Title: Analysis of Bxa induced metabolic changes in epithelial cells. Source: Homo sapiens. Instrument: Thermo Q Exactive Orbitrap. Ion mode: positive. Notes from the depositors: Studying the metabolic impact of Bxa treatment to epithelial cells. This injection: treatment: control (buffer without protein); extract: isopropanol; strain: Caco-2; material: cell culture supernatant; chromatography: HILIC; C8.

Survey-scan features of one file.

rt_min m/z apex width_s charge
5.79 284.295 4.1e5 5 1
5.80 130.050 1.2e6 4 -
5.81 256.300 2.2e5 4 1
5.82 370.202 1.0e6 3 1
5.83 300.290 3.8e6 4 1
5.84 286.311 8.3e5 4 1
5.84 112.050 5.7e5 4 1
5.84 130.050 1.0e6 2 -
5.84 262.180 8.8e5 7 1
5.84 258.109 4.3e5 4 1
5.84 358.332 3.1e5 6 1
5.85 288.290 1.3e7 15 1
5.85 256.264 1.2e6 4 1
5.85 270.316 6.6e5 4 1
5.87 404.186 5.2e5 3 1
5.88 166.072 4.9e5 3 1
5.90 130.050 7.9e5 5 -
5.90 235.079 2.5e5 12 -
5.90 272.258 5.8e6 4 1
5.90 258.279 2.8e5 4 1
5.93 141.959 2.3e5 1 -
5.94 430.390 2.0e6 4 1
5.94 356.186 3.2e5 3 1
5.97 230.248 3.1e5 4 1
5.99 214.253 1.5e6 4 1
5.99 244.264 2.3e5 5 -
5.99 402.358 1.2e6 4 1
6.01 244.227 3.9e5 4 1
6.01 141.959 2.9e5 3 -
6.02 198.087 1.2e7 5 1
6.02 180.077 2.6e5 4 1
6.02 367.239 3.6e5 4 1
6.04 301.036 4.7e5 5 1
6.06 374.327 2.1e5 4 1
6.06 130.159 2.0e6 1 -
6.06 144.982 1.2e6 2 -
6.08 221.096 2.5e5 4 1
6.09 353.223 6.6e5 4 1
6.09 131.162 4.2e5 5 1
6.10 130.159 4.7e6 2 1
6.10 365.106 4.6e5 7 -
6.11 112.050 7.5e5 1 -
6.13 250.080 3.0e5 5 -
6.13 228.269 1.6e6 3 1
6.14 455.189 1.6e6 3 1
6.14 112.051 1.4e6 2 1
6.15 228.098 2.2e5 4 1
6.15 112.051 1.2e6 2 1
6.15 141.959 2.6e5 1 -
6.15 494.812 2.2e5 1 -
6.17 353.117 2.2e6 23 1
6.19 196.170 2.1e5 4 -
6.21 144.982 1.8e6 3 -
6.21 126.022 3.6e5 4 1
6.23 144.982 2.1e6 4 1
6.23 121.966 3.8e5 7 -
6.24 127.073 4.6e5 3 1
6.25 353.936 3.1e5 9 1
6.33 203.053 6.6e5 6 1
6.34 196.170 2.3e5 9 -
6.39 372.202 2.2e5 4 1
6.43 122.096 2.5e5 24 -
6.43 196.170 2.3e5 4 -
6.49 124.087 2.7e5 15 1
6.49 196.170 2.2e5 5 -
6.50 144.982 4.0e5 8 -
6.51 198.185 3.1e5 2 -
6.56 114.066 2.8e6 1 -
6.57 170.081 7.5e6 8 1
6.57 152.071 6.3e5 13 1
6.57 124.087 2.2e5 6 -
6.59 114.066 1.5e7 2 1
6.60 136.048 7.7e5 5 1
6.60 249.107 2.7e5 3 1
6.61 114.066 1.5e7 3 1
6.61 227.125 3.1e6 3 1
6.65 205.097 7.3e6 3 1
6.65 188.070 6.6e6 3 1
6.65 227.079 6.7e5 2 1
6.65 782.570 5.6e5 3 1
6.65 249.061 3.4e5 4 1
6.65 365.106 2.2e5 3 1
6.68 140.143 3.6e5 4 1
6.69 788.616 1.8e6 3 1
6.69 786.601 8.6e5 3 1
6.69 784.585 4.1e5 3 1
6.71 774.601 2.6e5 3 1
6.72 760.585 3.4e6 3 1
6.72 209.092 3.2e5 4 1
6.73 758.570 4.0e5 3 1
6.77 732.554 3.0e5 4 1
6.77 734.570 7.7e5 3 1
6.78 198.185 2.8e5 14 -
6.78 124.087 2.2e5 9 -
6.78 196.170 2.1e5 6 -
6.81 120.081 1.2e6 1 -
6.82 167.089 1.2e6 1 -
6.83 121.084 6.1e5 1 -
6.85 128.131 5.4e5 2 -
6.85 149.060 4.0e5 2 1
6.86 166.086 3.2e7 4 1
6.86 120.081 1.3e7 3 1
6.86 210.050 1.4e6 5 1
6.86 121.084 1.2e6 2 1
6.86 103.054 8.2e5 4 1
6.86 397.112 6.4e5 4 1
6.86 188.068 3.8e5 3 1
6.86 584.172 3.7e5 4 1
6.86 131.049 3.3e5 3 1
6.86 173.130 2.6e5 2 -
6.87 174.136 2.8e6 4 1
6.87 128.131 6.9e5 3 1
6.87 149.060 3.7e5 4 -
6.92 170.081 5.5e6 3 -
6.93 138.128 3.5e5 4 1
6.94 136.076 1.2e6 4 1
6.95 182.081 8.6e6 3 1
6.95 165.055 2.1e6 4 1
6.95 226.045 9.1e5 3 1
6.95 120.081 5.9e5 5 -
6.95 123.044 3.9e5 2 1
6.95 147.044 3.0e5 4 1
6.95 119.049 2.2e5 3 1
6.95 136.076 1.2e6 2 1
6.95 204.063 7.8e5 3 1
6.95 632.157 2.2e5 4 1
6.97 429.101 4.4e5 5 1
6.99 170.081 6.2e6 2 -
7.00 152.071 5.5e5 10 -
7.01 171.084 5.8e5 10 1
7.02 288.290 4.8e5 11 1
7.03 198.185 2.7e5 13 -
7.04 196.170 2.1e5 11 -
7.05 86.096 7.5e5 1 -
7.06 132.102 3.1e6 1 -
7.07 86.096 4.6e6 2 -
7.10 87.100 3.5e5 4 1
7.10 132.102 1.6e7 1 1
7.10 133.105 1.2e6 1 1
7.12 176.066 6.7e5 6 -
7.12 132.102 1.5e7 4 -
7.13 86.096 5.0e6 3 -
7.13 787.669 3.6e5 4 1
7.13 166.086 3.3e5 6 -
7.13 785.654 2.8e5 4 1
7.14 86.096 2.9e6 2 -
7.14 133.105 5.7e5 1 -
7.14 198.185 2.2e5 4 -
7.16 152.071 2.1e5 3 1
7.16 133.032 2.3e6 2 -
7.16 171.084 2.1e5 4 1
7.17 74.096 2.4e5 4 1
7.17 365.056 3.0e5 3 1
7.18 133.032 2.6e6 3 1
7.18 194.022 9.2e5 3 1
7.18 104.053 7.1e5 3 1
7.18 167.093 2.7e5 3 1
7.18 150.058 7.2e6 1 1
7.19 86.096 3.0e6 2 1
7.19 151.062 4.2e5 3 -
7.21 86.096 5.6e6 1 1
7.22 86.096 6.7e6 1 1
7.23 132.102 1.5e7 3 1
7.24 86.096 5.4e6 1 -
7.25 176.066 7.7e5 9 1
7.25 731.606 3.2e5 4 1
7.25 86.096 6.3e6 3 -
7.29 198.185 2.5e5 6 -
7.30 170.081 2.6e6 5 1
7.30 703.575 1.9e6 3 1
7.30 152.071 2.2e5 3 1
7.30 171.084 2.2e5 3 1
7.30 725.557 9.8e5 4 1
7.30 288.290 2.7e5 6 1
7.31 793.545 2.5e5 3 1
7.32 312.041 4.3e5 7 1
7.33 90.977 1.1e6 1 -
7.34 90.977 2.2e6 1 -
7.35 227.954 9.1e5 2 -
7.36 90.977 3.7e6 2 -
7.37 90.977 4.4e6 1 -
7.38 226.951 3.8e7 6 1
7.38 430.914 1.0e7 6 1
7.38 362.927 9.6e6 6 1
7.38 158.964 8.7e6 6 1
7.38 498.902 6.4e6 6 1
7.38 90.977 4.7e6 2 1
7.38 566.889 4.4e6 5 1
7.38 294.939 3.3e6 6 1
7.38 634.877 3.2e6 5 1
7.38 702.864 2.3e6 5 1
7.38 770.851 1.7e6 5 1
7.38 736.858 5.0e5 5 1
7.39 668.870 3.0e5 5 1
7.40 90.977 4.4e6 2 -
7.43 90.977 3.9e6 2 -
7.44 90.977 3.1e6 3 -
7.48 102.128 2.3e5 3 1
7.48 170.081 1.1e6 5 1
7.48 489.094 2.1e5 2 1
7.49 90.977 1.1e6 2 -
7.49 335.106 3.1e5 3 1
7.50 162.050 3.6e6 1 -
7.50 118.086 1.6e6 1 -
7.51 72.081 1.8e6 1 1
7.51 434.000 5.7e5 6 1
7.51 501.988 4.2e5 6 1
7.52 118.086 6.3e6 1 1
7.52 298.025 3.1e6 6 1
7.52 366.013 5.3e5 6 1
7.52 573.061 2.1e5 5 1
7.52 230.038 6.3e5 5 1
7.53 162.050 6.3e6 4 1
7.53 72.081 2.4e6 2 1
7.53 126.136 4.0e5 1 -
7.53 505.074 3.6e5 4 1
7.53 508.160 2.1e5 4 1
7.53 301.111 8.8e5 4 1
7.53 369.099 5.5e5 5 1
7.53 437.086 5.5e5 4 1
7.53 90.977 4.7e5 1 -
7.53 576.147 2.1e5 4 1
7.53 644.135 2.1e5 4 1
7.54 118.086 7.6e6 3 1
7.54 119.089 4.6e5 4 1
7.55 72.081 2.6e6 1 1
7.56 72.081 2.7e6 3 -
7.56 126.136 6.6e5 3 1
7.56 170.100 3.7e5 4 1
7.56 80.131 3.2e5 4 1
7.59 72.081 9.2e5 1 -
7.60 72.081 8.6e5 3 -
7.60 132.102 4.5e5 15 -
7.61 430.914 6.3e5 6 -
7.61 90.977 4.9e5 6 -
7.62 498.902 3.7e5 6 1
7.62 566.889 2.2e5 6 1
7.65 170.081 1.7e6 8 -
7.65 288.290 3.1e5 8 -
7.65 196.170 2.1e5 3 -
7.67 198.185 2.8e5 19 -
7.67 378.901 2.4e5 2 1
7.68 242.926 1.1e6 2 1
7.68 122.924 8.7e5 1 -
7.68 394.875 2.5e5 2 1
7.69 132.102 3.4e5 2 -
7.69 410.849 3.0e5 2 1
7.69 326.887 2.3e5 2 1
7.69 258.900 1.1e6 3 1
7.69 342.861 3.6e5 3 1
7.69 494.810 2.4e5 2 1
7.70 195.977 9.6e5 1 1
7.70 426.823 3.8e5 3 1
7.71 274.874 2.0e6 4 1
7.71 190.912 7.8e5 4 1
7.71 358.835 5.3e5 3 1
7.71 510.784 2.6e5 3 1
7.71 122.924 2.6e6 4 1
7.71 442.797 3.8e5 3 1
7.71 526.758 2.5e5 3 1
7.72 290.848 2.0e6 3 1
7.72 206.886 1.5e6 3 1
7.72 458.771 2.3e5 3 1
7.73 363.900 5.4e5 3 1
7.73 431.888 3.3e5 4 1
7.73 279.939 8.1e5 3 1
7.73 347.927 7.7e5 4 1
7.74 195.977 4.9e6 4 1
7.74 562.328 6.5e5 3 1
7.74 524.372 3.8e5 4 1
7.75 352.992 6.7e5 3 1
7.75 263.965 4.9e5 4 1
7.75 420.979 3.6e5 3 1
7.75 120.066 1.6e6 2 1
7.75 337.018 6.1e5 3 1
7.76 180.003 1.8e6 5 1
7.76 331.953 4.9e5 5 1
7.76 102.055 3.5e5 5 1
7.76 74.060 2.8e5 4 1
7.76 405.005 2.5e5 4 1
7.76 120.065 1.6e6 3 1
7.76 321.044 2.3e5 4 1
7.77 164.029 3.0e5 6 -
7.79 560.312 8.5e5 3 1
7.79 522.356 6.2e5 3 1
7.80 181.962 7.1e5 3 1
7.80 165.988 6.9e5 4 1
7.80 194.102 2.1e5 4 1
7.81 106.050 4.7e5 4 1
7.82 246.170 6.7e5 3 1
7.82 150.014 3.7e5 4 1
7.82 282.120 3.0e5 3 1
7.83 164.128 1.6e6 3 1
7.86 496.340 1.9e6 4 1
7.86 534.296 1.5e6 4 1
7.87 518.322 6.4e5 4 1
7.87 586.310 2.1e5 2 1
7.88 134.019 6.3e5 1 -
7.90 285.968 2.5e5 8 1
7.91 494.325 3.0e5 4 1
7.91 344.984 2.5e5 5 -
7.91 165.967 2.3e5 6 1
7.91 149.993 4.3e5 6 1
7.92 90.055 2.8e6 2 -
7.93 261.023 4.1e5 4 1
7.94 90.055 3.2e6 3 1
7.94 134.019 1.1e6 6 1
7.94 245.049 7.2e5 4 1
7.94 356.078 7.1e5 4 1
7.94 313.036 6.4e5 6 1
7.94 329.010 5.6e5 6 1
7.94 372.052 4.6e5 4 1
7.94 467.108 2.5e5 3 1
7.94 424.066 2.3e5 5 1
7.96 269.994 3.5e5 8 1
8.00 196.170 2.1e5 28 -
8.00 198.185 2.9e5 18 -
8.01 132.066 3.0e5 4 1
8.02 232.154 2.5e6 4 1
8.05 120.003 3.0e5 3 1
8.06 314.031 5.6e5 3 1
8.06 285.005 4.1e5 3 1
8.06 300.979 2.6e5 3 1
8.06 330.005 2.5e5 3 1
8.09 130.050 3.7e5 1 -
8.09 191.040 2.9e5 1 -
8.10 147.076 8.9e5 1 -
8.10 456.106 2.2e5 1 1
8.11 527.143 8.1e5 2 1
8.11 359.092 6.1e5 2 1
8.11 207.014 3.7e5 3 1
8.11 543.117 2.5e5 2 1
8.11 695.194 2.3e5 2 1
8.11 535.130 2.2e5 2 1
8.11 375.066 2.1e5 2 1
8.12 169.058 3.1e6 1 -
8.12 191.040 8.9e5 5 1
8.12 152.032 4.7e5 1 -
8.12 130.050 7.8e6 1 -
8.12 337.110 3.0e5 10 -
8.13 185.032 2.0e6 9 1
8.14 167.022 2.6e5 8 1
8.15 84.044 3.1e6 1 -
8.15 131.053 1.7e6 2 -
8.15 84.044 3.8e6 1 1
8.16 84.044 4.7e6 1 1
8.16 151.048 1.2e6 8 -
8.16 101.071 7.0e5 4 1
8.17 147.076 4.9e7 4 1
8.17 130.050 3.9e7 2 1
8.17 131.053 2.2e6 3 1
8.18 84.044 4.2e6 2 -
8.18 170.062 3.2e5 8 1
8.18 148.073 2.6e5 4 -
8.18 152.032 9.0e5 7 -
8.19 169.058 6.0e6 5 1
8.19 132.102 3.7e5 5 -
8.19 130.050 3.5e7 3 1
8.20 116.070 6.1e6 1 -
8.20 203.139 2.1e5 3 1
8.21 70.065 5.7e5 2 -
8.22 70.065 6.3e5 3 -
8.23 116.070 1.1e7 2 1
8.23 70.065 7.1e5 3 1
8.23 117.074 6.5e5 4 1
8.25 191.040 7.1e5 9 -
8.28 124.087 3.2e5 7 -
8.28 132.102 2.4e5 14 -
8.28 118.086 2.3e5 6 -
8.30 247.167 2.9e6 8 1
8.30 170.081 5.2e5 7 -
8.31 198.185 2.6e5 12 -
8.31 218.139 3.1e6 3 1
8.32 104.107 4.7e6 3 -
8.34 137.071 8.4e5 3 1
8.35 104.107 1.7e7 1 1
8.37 104.107 2.2e7 2 1
8.37 132.077 2.0e6 1 -
8.38 104.107 2.1e7 1 1
8.39 132.077 3.8e6 2 -
8.39 160.133 2.2e5 4 1
8.39 154.059 5.5e5 2 -
8.40 104.107 1.8e7 2 1
8.40 105.110 1.3e6 2 1
8.41 154.059 6.8e5 3 1
8.41 263.146 4.7e5 3 1
8.41 285.128 3.7e5 3 1
8.41 133.080 2.4e5 3 1
8.41 416.198 2.2e5 2 1
8.42 136.048 3.5e5 3 1
8.42 132.077 5.5e6 2 1
8.43 136.048 3.4e5 5 1
8.43 170.033 3.0e5 4 1
8.44 170.081 5.5e5 3 -
8.44 196.170 2.2e5 3 -
8.47 218.114 1.1e6 4 1
8.47 240.096 4.9e5 3 1
8.48 196.170 2.2e5 2 -
8.48 104.107 1.1e6 2 -
8.48 198.085 2.7e5 4 1
